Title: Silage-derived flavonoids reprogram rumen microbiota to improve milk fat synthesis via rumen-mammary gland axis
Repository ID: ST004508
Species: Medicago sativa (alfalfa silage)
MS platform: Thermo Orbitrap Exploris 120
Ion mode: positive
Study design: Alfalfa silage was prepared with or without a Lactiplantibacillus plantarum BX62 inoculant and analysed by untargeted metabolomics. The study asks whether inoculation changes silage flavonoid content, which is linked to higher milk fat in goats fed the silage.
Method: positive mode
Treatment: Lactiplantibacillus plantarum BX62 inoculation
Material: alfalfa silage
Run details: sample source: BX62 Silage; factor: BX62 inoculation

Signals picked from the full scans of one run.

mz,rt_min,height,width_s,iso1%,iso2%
85.1010,3.60,1.7e6,119,-,-
937.4400,3.60,1.4e6,4,43,-
787.1718,3.60,1.3e6,4,-,-
342.2272,3.61,4.0e6,6,20,-
363.2059,3.61,2.4e6,3,-,-
197.1170,3.61,1.5e6,5,-,-
83.0854,3.61,5.0e6,91,-,-
323.2195,3.61,2.8e6,8,-,-
559.1578,3.61,2.0e6,3,32,-
257.1744,3.61,1.5e6,6,-,-
653.1498,3.61,1.3e6,4,-,-
543.1836,3.62,8.8e6,3,32,-
538.2282,3.62,8.8e6,3,30,7
343.2842,3.62,3.3e6,12,24,-
239.1641,3.62,2.2e6,6,-,-
392.2283,3.62,1.8e6,3,-,-
975.5160,3.62,1.7e6,3,59,-
989.4950,3.62,1.7e6,3,69,-
266.1385,3.62,1.6e6,3,-,-
179.1428,3.62,1.5e6,4,-,-
275.1862,3.62,1.4e6,3,-,-
283.1519,3.62,1.3e6,5,-,-
297.1671,3.62,8.6e6,3,16,-
364.2133,3.62,4.6e6,4,18,-
377.2300,3.62,2.1e6,8,28,-
235.2055,3.62,1.6e6,3,-,-
313.1404,3.62,1.3e6,3,-,-
305.2472,3.63,9.3e6,4,20,-
293.1512,3.63,8.7e6,3,16,44
237.1847,3.63,7.4e6,3,17,-
287.2368,3.63,3.9e6,4,21,-
293.1723,3.63,3.3e6,4,-,-
301.1062,3.63,3.3e6,3,-,-
201.1636,3.63,3.0e6,3,-,-
379.2243,3.63,2.3e6,3,-,-
167.1428,3.63,2.3e6,3,-,-
133.1010,3.63,1.3e6,5,-,-
330.2638,3.64,6.6e6,4,22,-
381.2252,3.64,3.3e6,7,-,-
426.2848,3.64,2.1e6,5,-,-
515.3120,3.64,1.6e6,8,-,-
313.1990,3.64,1.4e6,4,-,-
332.2793,3.65,9.1e6,4,20,-
314.2688,3.65,7.6e6,4,24,-
345.0966,3.65,1.6e6,3,-,-
320.1251,3.65,1.5e6,3,-,-
226.2162,3.65,1.5e6,3,-,-
324.1958,3.66,8.2e6,3,-,-
85.0839,3.66,8.1e6,46,-,-
281.1722,3.66,4.9e6,5,15,-
249.1096,3.66,2.8e6,3,-,-
424.2845,3.66,2.6e6,4,-,-
390.2494,3.66,1.7e6,3,-,-
390.2640,3.66,1.6e6,4,28,-
397.2009,3.66,1.6e6,4,-,-
851.4395,3.66,1.4e6,4,50,-
82.0650,3.66,7.6e6,143,-,-
348.2745,3.66,7.2e6,5,23,-
843.4369,3.66,4.5e6,4,43,13
829.4576,3.66,2.5e6,4,38,-
865.4191,3.66,2.0e6,4,56,24
450.3785,3.66,1.9e6,4,-,-
313.0705,3.67,8.9e6,3,19,-
430.2256,3.67,6.5e6,4,25,-
203.1041,3.67,6.3e6,3,12,-
424.2119,3.67,2.7e6,3,35,-
470.3478,3.67,1.4e6,8,-,-
414.2310,3.68,5.2e6,6,23,-
623.1396,3.68,2.2e6,3,-,-
269.0446,3.68,2.2e6,3,-,-
340.2821,3.68,1.4e6,3,-,-
216.1009,3.68,5.7e6,3,12,31
296.2557,3.68,1.8e6,3,-,-
358.2221,3.68,1.3e6,5,-,-
349.0739,3.68,1.2e6,3,-,-
175.1479,3.69,4.4e6,7,-,-
819.4514,3.69,2.5e6,3,40,-
951.4496,3.69,1.5e6,2,-,-
380.2047,3.69,1.4e6,4,-,-
946.4987,3.70,1.5e6,3,66,-
495.1287,3.70,3.6e6,3,31,-
797.4690,3.70,2.1e6,4,42,-
615.3883,3.70,1.3e6,5,-,-
257.0809,3.71,2.7e6,3,-,-
378.2497,3.71,2.4e6,3,-,-
315.0865,3.71,2.2e6,3,-,-
439.3568,3.71,2.0e6,5,37,-
633.3991,3.71,1.5e6,5,50,-
244.2633,3.72,4.4e6,4,18,-
283.0598,3.72,2.7e6,3,-,-
352.2461,3.72,2.1e6,4,-,-
603.4260,3.72,2.1e6,3,35,-
621.4356,3.72,1.7e6,3,36,-
457.3674,3.72,1.7e6,6,29,-
711.3761,3.72,1.6e6,3,41,48
461.2588,3.72,1.5e6,6,-,-
195.1378,3.72,9.1e6,4,-,-
85.0759,3.72,6.8e6,3,-,-
213.1484,3.72,6.2e6,3,15,-
372.2743,3.72,5.6e6,2,23,-
